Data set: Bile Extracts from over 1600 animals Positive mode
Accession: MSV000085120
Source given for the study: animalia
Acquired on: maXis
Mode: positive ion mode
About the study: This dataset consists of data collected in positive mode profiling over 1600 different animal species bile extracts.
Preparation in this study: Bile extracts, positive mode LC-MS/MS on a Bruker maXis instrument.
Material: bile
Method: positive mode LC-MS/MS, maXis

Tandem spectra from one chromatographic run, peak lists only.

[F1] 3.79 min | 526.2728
Peak m/z;abundance (%)
494.254;25
476.245;39
462.262;27
462.227;19
458.234;23
369.233;23
351.231;65
333.225;40
320.123;23
271.173;21
229.154;77
227.109;26
219.150;24
215.140;48
208.061;38
207.109;27
189.089;23
161.094;35
143.080;21
129.102;57
126.020;36
120.080;100

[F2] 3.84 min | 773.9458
Peak m/z;abundance (%)
517.301;4
516.297;12
500.288;3
499.290;9
498.286;31
482.276;4
481.279;13
480.276;45
464.266;9
463.269;31
462.265;100
338.255;4
337.251;14
319.241;2

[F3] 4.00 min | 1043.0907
Peak m/z;abundance (%)
1034.603;8
1033.601;21
1032.597;40
1031.597;73
540.283;12
539.283;25
538.280;90
533.326;8
520.273;6
518.301;8
517.303;25
516.297;75
500.289;11
499.288;29
498.288;100
482.277;9
481.280;22
480.277;89
464.270;7
463.271;28
462.266;87
337.251;7

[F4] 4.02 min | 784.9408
Peak m/z;abundance (%)
540.280;10
539.284;31
538.280;97
521.274;8
520.270;20
517.306;3
516.295;11
502.260;8
499.292;7
498.291;27
482.271;4
481.278;13
480.276;45
464.264;7
463.268;32
462.266;100
413.266;9
395.255;6
338.253;5
337.249;20
319.242;4
208.062;5

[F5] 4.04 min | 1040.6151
Peak m/z;abundance (%)
1034.599;6
1033.605;19
1032.603;41
1031.592;67
540.273;7
539.282;21
538.281;82
533.323;8
518.299;11
517.302;23
516.298;79
500.294;11
499.291;28
498.288;100
482.280;11
481.280;24
480.277;79
465.269;7
464.268;12
463.269;27
462.266;83
337.249;7

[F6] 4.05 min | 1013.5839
Peak m/z;abundance (%)
517.301;4
516.294;9
500.289;3
499.283;5
498.287;17
482.271;5
481.282;12
480.275;33
464.268;9
463.268;28
462.265;100
462.152;3
338.247;4
337.251;13
208.064;5

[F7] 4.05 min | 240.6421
Peak m/z;abundance (%)
237.167;16
227.179;14
213.161;15
211.148;11
209.136;9
199.143;11
197.134;13
195.122;8
185.131;12
183.116;11
171.116;10
169.098;9
159.114;17
157.100;9
155.085;8
147.117;9
145.099;20
143.087;10
131.085;14
126.022;100
108.011;14
105.067;8

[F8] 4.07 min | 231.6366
Peak m/z;abundance (%)
227.179;13
223.142;10
213.162;18
199.149;28
173.136;15
172.124;11
171.120;19
159.121;19
158.105;11
157.100;15
149.137;14
147.115;17
145.100;20
144.088;15
143.088;10
133.094;15
131.083;12
129.071;11
128.018;10
126.022;100
108.009;18
105.071;22

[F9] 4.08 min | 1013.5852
Peak m/z;abundance (%)
517.306;3
516.292;11
500.299;2
499.292;6
498.285;20
482.272;4
481.281;11
480.278;40
464.269;8
463.267;28
462.265;100
462.124;2
338.256;4
337.251;16
319.240;2
208.063;5

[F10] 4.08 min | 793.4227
Peak m/z;abundance (%)
554.253;5
539.275;3
538.285;12
520.275;4
518.226;6
517.308;3
516.299;6
500.211;13
499.292;5
498.291;14
482.275;5
481.277;14
480.278;34
464.269;11
463.268;31
462.264;100
338.254;7
337.252;22
319.246;4
227.147;4
208.062;4
126.021;3

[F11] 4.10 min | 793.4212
Peak m/z;abundance (%)
554.242;6
539.266;3
538.282;14
536.243;3
520.271;3
519.230;3
518.222;6
516.302;8
501.223;3
500.280;3
500.211;14
499.287;4
498.284;12
481.284;9
480.276;38
464.259;9
463.268;33
462.266;100
338.253;7
337.252;23
319.243;3
208.062;6

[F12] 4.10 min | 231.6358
Peak m/z;abundance (%)
227.182;16
213.165;14
211.145;11
209.138;12
201.158;11
199.149;18
198.137;11
197.134;14
185.132;30
183.122;12
173.129;8
161.129;11
159.116;13
157.087;10
147.115;15
145.101;20
133.097;14
131.085;14
126.021;100
121.097;13
108.008;19
105.069;16

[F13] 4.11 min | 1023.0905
Peak m/z;abundance (%)
1016.617;3
1015.597;8
1014.596;11
1013.586;21
518.296;6
517.299;16
516.296;58
516.202;6
510.250;3
500.288;10
499.291;25
498.286;100
498.185;5
482.284;6
481.278;26
480.276;88
465.263;3
464.268;5
463.269;36
463.196;3
462.267;72
337.261;6

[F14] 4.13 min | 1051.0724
Peak m/z;abundance (%)
1034.527;6
1033.577;14
1032.599;27
1031.589;41
554.260;6
539.287;19
538.283;65
533.322;9
518.286;8
517.304;25
516.297;77
500.289;8
499.290;29
498.290;85
482.275;8
481.274;19
480.275;80
480.189;7
464.259;7
463.265;27
462.268;100
337.254;9

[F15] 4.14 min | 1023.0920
Peak m/z;abundance (%)
1015.550;4
1014.582;10
1013.594;15
995.598;3
518.297;7
517.300;29
516.302;56
501.294;5
500.290;8
499.290;28
499.127;4
498.287;85
482.292;8
482.271;7
481.281;34
480.276;88
464.279;4
464.247;5
463.270;29
462.266;100
338.259;6
337.249;7

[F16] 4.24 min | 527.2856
Peak m/z;abundance (%)
521.267;15
520.269;41
503.261;12
502.257;34
485.244;14
484.250;35
480.280;21
464.265;11
463.268;27
462.264;100
413.266;27
395.254;17
338.260;10
337.253;60
319.245;19
227.141;11
225.170;9
209.134;9
209.064;8
208.063;26
148.004;45
126.021;14

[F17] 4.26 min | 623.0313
Peak m/z;abundance (%)
623.033;98
558.017;34
541.010;12
540.006;100
478.988;5
477.989;42
475.993;23
457.983;6
455.989;19
415.972;15
413.976;16
395.960;4
393.970;25
373.965;5
353.958;5
351.960;12
331.955;15
329.957;4
291.938;5
290.929;4
289.943;8
269.937;5

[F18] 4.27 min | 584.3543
Peak m/z;abundance (%)
584.358;6
558.024;4
534.318;6
516.309;2
412.212;11
412.153;3
354.252;3
353.250;5
353.227;3
252.192;2
186.079;3
185.076;5
184.073;100
104.106;17

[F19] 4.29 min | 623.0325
Peak m/z;abundance (%)
623.032;92
558.016;32
541.009;10
540.006;100
478.986;5
477.990;39
475.993;23
457.982;7
455.986;19
415.973;14
413.977;15
395.967;5
393.971;22
373.965;5
353.956;5
351.960;9
333.948;4
331.955;11
290.925;4
289.944;8
287.948;4
269.937;5

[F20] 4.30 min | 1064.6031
Peak m/z;abundance (%)
538.289;15
537.303;12
536.302;48
520.299;20
519.292;12
518.294;53
516.292;22
500.291;33
499.285;12
498.284;28
482.288;22
481.279;20
480.277;51
465.282;20
464.278;53
463.270;32
462.265;100
460.252;24
433.327;12
415.320;21
397.311;11
337.253;14

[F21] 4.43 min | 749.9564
Peak m/z;abundance (%)
500.303;2
483.298;4
482.291;12
466.281;9
465.285;27
464.280;100
339.267;4

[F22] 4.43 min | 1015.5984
Peak m/z;abundance (%)
965.515;5
524.279;4
523.289;9
522.283;19
517.297;3
516.301;8
504.273;7
500.306;5
499.285;4
498.288;15
486.264;5
483.296;5
482.287;15
481.278;8
480.276;29
466.283;11
465.284;30
464.281;100
463.270;20
462.266;63
337.249;10
208.062;3

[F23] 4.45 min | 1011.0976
Peak m/z;abundance (%)
1000.612;5
999.603;10
524.287;6
523.289;18
522.285;63
517.306;4
516.299;15
504.272;5
501.311;6
500.303;18
499.292;4
498.285;21
484.291;5
483.294;15
482.291;47
481.285;4
480.277;19
466.284;12
465.286;33
464.281;100
463.269;4
462.267;22

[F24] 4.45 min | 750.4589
Peak m/z;abundance (%)
500.305;3
483.296;4
482.291;12
466.282;10
465.284;33
464.281;100
339.268;3
208.065;2
201.164;2

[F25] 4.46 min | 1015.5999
Peak m/z;abundance (%)
965.513;5
524.288;5
523.287;10
522.286;20
516.301;8
504.276;6
500.299;6
499.285;5
498.288;13
486.264;7
483.293;6
482.290;22
481.279;7
480.277;25
466.282;10
465.283;32
464.281;100
463.268;15
462.266;64
339.267;5
337.251;10
208.066;4

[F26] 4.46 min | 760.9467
Peak m/z;abundance (%)
524.290;4
523.290;13
522.285;44
505.277;5
504.276;19
500.302;3
488.265;2
487.263;5
486.262;17
483.294;3
482.291;13
481.279;2
480.276;4
466.285;11
465.283;32
464.281;100
463.266;5
462.263;11
339.267;3
337.248;3
148.001;2

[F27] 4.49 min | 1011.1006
Peak m/z;abundance (%)
1000.604;5
999.605;8
524.288;6
523.288;18
522.284;60
516.294;11
504.273;6
501.311;5
500.300;14
499.285;3
498.289;16
486.264;3
484.292;4
483.294;12
482.291;39
481.281;3
480.277;14
466.284;8
465.284;32
464.281;100
463.271;4
462.267;20

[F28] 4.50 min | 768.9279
Peak m/z;abundance (%)
538.268;3
523.281;3
522.285;13
504.276;7
503.229;2
502.229;7
486.266;5
483.298;2
482.294;9
467.278;3
466.283;8
465.288;29
465.198;2
464.282;100
462.257;3
339.267;5
321.257;2
208.060;3
201.164;4
126.022;2

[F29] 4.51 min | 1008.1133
Peak m/z;abundance (%)
1000.609;5
999.605;10
524.283;5
523.289;15
522.284;60
516.296;9
510.340;9
504.274;7
501.307;7
500.304;19
498.290;12
492.329;6
484.291;5
483.295;13
482.293;41
480.274;11
474.319;6
467.285;7
466.282;16
465.285;32
464.281;100
462.266;12

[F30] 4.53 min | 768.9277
Peak m/z;abundance (%)
538.273;2
523.299;3
523.275;2
522.282;18
520.243;3
505.276;2
504.279;8
503.236;2
502.228;8
486.266;4
483.300;3
482.289;8
467.290;3
466.282;9
465.284;36
464.280;100
462.262;3
339.263;5
321.259;3
215.182;2
201.163;5
175.150;2

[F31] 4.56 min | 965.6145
Peak m/z;abundance (%)
482.293;3
467.317;7
466.314;23
465.284;6
464.282;21
449.311;6
448.304;22
432.300;3
431.298;18
430.293;65
414.288;5
413.286;29
412.282;100
338.254;5
337.251;19
319.241;4

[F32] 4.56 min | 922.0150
Peak m/z;abundance (%)
922.015;100
789.981;2
677.979;2
486.256;1
482.290;2
466.276;1
465.289;6
464.284;19
464.192;2
462.258;2
412.289;1
408.311;1
371.259;2
354.279;1
353.232;2
340.276;2
339.263;1
337.247;1
215.181;1
201.155;1
194.123;1
126.024;1

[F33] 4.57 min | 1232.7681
Peak m/z;abundance (%)
1001.623;9
1001.564;10
1000.607;38
999.614;38
966.624;19
965.617;20
501.313;9
500.308;45
500.249;14
484.301;8
483.296;30
482.295;76
467.320;37
466.315;100
465.292;32
464.279;85
464.203;14
449.309;9
448.303;36
431.300;22
430.290;40
412.280;21

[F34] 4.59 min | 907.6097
Peak m/z;abundance (%)
500.295;3
483.298;4
482.292;8
466.284;11
465.286;30
464.281;100
409.315;7
408.310;17
390.298;7
373.288;9
372.285;33
356.275;3
355.281;16
354.276;48
354.195;3
339.271;3
339.257;3
338.254;3
337.250;12
319.243;3
208.067;4
201.166;3

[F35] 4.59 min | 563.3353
Peak m/z;abundance (%)
563.333;98
526.254;15
465.282;17
464.290;26
439.323;31
438.318;100
437.328;20
402.230;13
384.221;11
379.249;15
361.233;13
339.266;15
337.244;22
277.218;63
241.198;13
201.147;15
185.132;14
149.132;16
144.100;30
135.117;14
126.019;41
121.101;14

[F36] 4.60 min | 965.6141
Peak m/z;abundance (%)
523.292;4
522.279;19
504.281;6
486.264;6
483.308;4
482.290;19
467.309;4
466.302;17
465.282;33
465.193;5
464.283;100
462.272;6
448.306;11
448.223;4
431.299;12
430.297;41
413.285;15
413.223;5
412.283;44
338.255;4
337.246;7
319.240;7

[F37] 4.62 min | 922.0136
Peak m/z;abundance (%)
922.014;100
789.978;4
522.284;1
522.206;1
501.299;1
482.270;2
480.232;1
466.293;2
465.287;8
464.281;27
464.179;1
464.128;2
463.269;1
462.263;1
462.233;1
423.242;1
371.271;1
353.252;1
353.217;1
339.271;1
268.116;4
195.100;1

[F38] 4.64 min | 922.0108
Peak m/z;abundance (%)
922.012;100
789.984;3
565.957;2
522.293;1
504.258;1
500.312;4
482.286;4
466.276;3
465.281;8
464.280;23
464.199;2
462.262;2
424.200;2
421.248;2
371.253;2
353.244;1
339.276;1
339.252;1
288.130;1
201.156;1
155.115;1
126.021;1

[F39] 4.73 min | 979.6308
Peak m/z;abundance (%)
501.314;4
500.301;8
483.300;6
482.290;16
481.335;7
480.327;20
480.259;5
479.259;7
478.263;25
466.278;10
465.287;30
464.282;100
463.325;8
462.316;33
445.314;17
444.310;56
427.303;30
426.297;88
339.262;6
338.251;5
337.252;23
319.242;4

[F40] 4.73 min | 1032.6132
Peak m/z;abundance (%)
522.286;4
502.301;4
501.308;9
500.304;26
484.288;2
483.293;5
482.290;26
467.281;2
466.279;9
465.284;29
464.281;100
462.264;3
417.331;3
399.326;2
339.268;3

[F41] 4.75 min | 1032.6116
Peak m/z;abundance (%)
502.303;3
501.303;7
500.302;27
484.289;2
483.295;8
482.292;25
466.284;8
465.284;30
464.280;100
417.334;7
399.321;5
339.268;3

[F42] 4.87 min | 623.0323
Peak m/z;abundance (%)
623.032;95
559.022;4
558.018;32
541.004;11
540.006;100
478.991;4
477.986;37
475.993;20
457.984;5
455.989;19
415.970;12
413.978;12
395.962;4
393.970;21
373.964;5
353.958;5
351.958;7
331.952;11
329.958;4
290.926;4
289.944;7
269.936;4

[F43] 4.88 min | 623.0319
Peak m/z;abundance (%)
623.032;93
558.017;35
541.010;13
540.005;100
478.985;5
477.989;41
475.993;25
457.987;7
455.988;21
415.970;15
413.976;14
395.966;5
393.969;22
353.956;5
351.959;9
331.952;13
291.941;5
290.927;6
289.942;7
287.945;5
269.937;5
125.992;5

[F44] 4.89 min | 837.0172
Peak m/z;abundance (%)
580.328;6
558.344;7
542.335;3
541.338;7
540.331;21
524.323;7
523.327;24
522.323;69
520.308;3
506.318;10
505.316;33
504.312;100
502.295;3
380.301;2
379.297;6

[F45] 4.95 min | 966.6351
Peak m/z;abundance (%)
558.347;5
541.335;3
540.333;10
538.316;4
524.329;5
523.326;23
522.322;65
521.312;6
520.306;19
506.316;10
505.316;32
504.312;100
503.300;8
502.298;24
457.330;2
380.299;2
379.298;8
126.022;2

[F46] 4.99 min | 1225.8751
Peak m/z;abundance (%)
819.589;4
818.587;13
817.583;24
800.575;4
799.575;8
781.561;3
391.282;8
375.280;4
374.275;25
373.272;100
356.264;11
355.261;41

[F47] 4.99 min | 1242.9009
Peak m/z;abundance (%)
839.559;3
835.614;4
834.612;6
819.591;8
818.587;27
817.584;46
800.579;3
799.576;6
431.273;6
428.320;4
427.324;26
426.320;100
392.284;2
391.281;10
375.280;3
374.276;16
373.272;62
356.265;6
355.261;22

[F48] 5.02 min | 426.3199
Peak m/z;abundance (%)
411.321;7
373.268;8
356.264;32
355.259;100
337.256;11
261.181;7
261.100;6
255.205;8
247.168;6
245.156;12
241.195;7
227.180;12
223.147;6
213.164;19
199.145;11
185.128;6
161.137;6
159.119;9
157.098;5
147.115;7
145.099;8
105.072;6

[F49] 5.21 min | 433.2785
Peak m/z;abundance (%)
431.271;31
431.202;8
415.269;10
413.303;8
295.241;7
271.208;7
213.165;11
211.148;9
199.151;7
197.137;7
173.127;7
171.121;8
159.120;11
147.118;12
145.101;9
137.099;7
137.045;100
133.102;9
131.087;12
109.103;8
107.089;6
105.075;7

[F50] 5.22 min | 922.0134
Peak m/z;abundance (%)
922.018;100
560.259;4
545.366;7
544.357;11
544.244;4
538.273;3
522.398;4
522.360;3
517.280;4
510.367;3
498.298;3
486.358;6
481.275;4
480.269;8
471.314;5
464.263;4
462.259;15
445.128;3
397.309;4
391.237;4
337.242;3
163.072;4

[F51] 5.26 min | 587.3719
Peak m/z;abundance (%)
504.290;12
503.301;35
502.298;100
378.285;11
377.280;53
295.209;8
251.181;12
250.111;19
225.165;12
211.148;10
209.130;9
185.130;10
184.073;18
173.131;7
171.119;7
169.099;7
159.115;7
157.099;19
155.085;9
145.102;13
131.085;7
126.022;14

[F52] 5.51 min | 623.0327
Peak m/z;abundance (%)
623.033;100
558.020;30
541.012;10
540.007;97
478.991;5
477.990;37
475.991;24
457.987;5
455.985;20
415.974;13
413.972;11
393.971;21
391.978;5
371.967;3
354.947;4
353.952;6
351.958;7
331.951;8
329.954;3
290.934;4
289.946;7
287.944;4

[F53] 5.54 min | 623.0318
Peak m/z;abundance (%)
623.034;96
558.016;31
541.014;15
540.006;100
539.905;6
478.977;5
477.991;36
475.992;26
457.980;5
455.990;18
415.973;12
413.977;16
395.965;5
393.971;22
353.955;6
351.956;9
333.956;5
331.952;10
290.927;6
289.943;6
287.951;5
204.974;5

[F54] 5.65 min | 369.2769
Peak m/z;abundance (%)
369.272;100
337.251;28
227.179;60
227.144;67
225.164;49
213.164;70
211.147;51
209.132;29
199.146;64
185.134;69
183.116;37
173.133;38
171.116;28
159.117;43
157.099;37
147.119;43
145.100;59
133.100;59
131.085;40
119.085;48
115.078;28
107.083;29

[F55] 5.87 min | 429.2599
Peak m/z;abundance (%)
429.262;100
411.311;27
361.236;8
355.256;10
255.216;14
254.205;11
241.189;7
239.184;7
227.177;9
215.180;9
213.163;19
199.149;10
184.074;20
173.134;9
171.117;7
163.138;8
161.132;7
147.109;9
145.104;8
137.057;12
133.098;12
131.083;7

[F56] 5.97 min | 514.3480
Peak m/z;abundance (%)
462.270;9
459.242;23
422.260;4
421.272;12
337.251;7
313.268;9
312.306;4
311.311;17
310.308;100
282.276;6
267.265;5
258.110;9
217.068;6
216.063;92
208.066;6
198.051;30
184.070;16
173.022;17
155.011;30
146.981;5
104.109;16
98.982;11

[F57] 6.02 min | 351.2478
Peak m/z;abundance (%)
351.248;100
349.240;10
332.299;4
332.232;4
331.201;4
309.152;4
294.291;5
265.257;7
264.249;4
207.132;4
184.076;12
179.143;4
175.147;5
150.105;4
147.118;4
145.106;5
141.072;6
135.118;4
133.064;4
131.086;7
123.062;4
109.107;5

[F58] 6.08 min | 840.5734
Peak m/z;abundance (%)
546.343;8
545.338;31
544.335;100
518.319;2
487.262;5
486.267;25
485.262;97
459.253;2
431.279;4
184.071;2
146.982;6
104.107;37

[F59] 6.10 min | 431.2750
Peak m/z;abundance (%)
431.273;100
429.261;7
397.226;6
361.147;7
339.210;8
289.127;5
261.128;5
247.169;6
243.146;5
215.181;8
213.132;6
197.139;5
185.127;6
184.074;17
181.069;6
159.115;8
153.088;6
145.098;6
139.029;5
137.042;6
135.088;5
121.106;6

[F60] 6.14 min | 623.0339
Peak m/z;abundance (%)
623.033;86
559.021;4
558.017;36
541.011;13
540.006;100
478.989;6
477.985;35
475.990;25
455.986;19
415.969;14
413.976;15
395.974;4
393.971;22
353.952;7
352.952;5
351.958;12
333.947;6
331.952;12
329.959;5
290.928;5
289.941;7
184.072;15
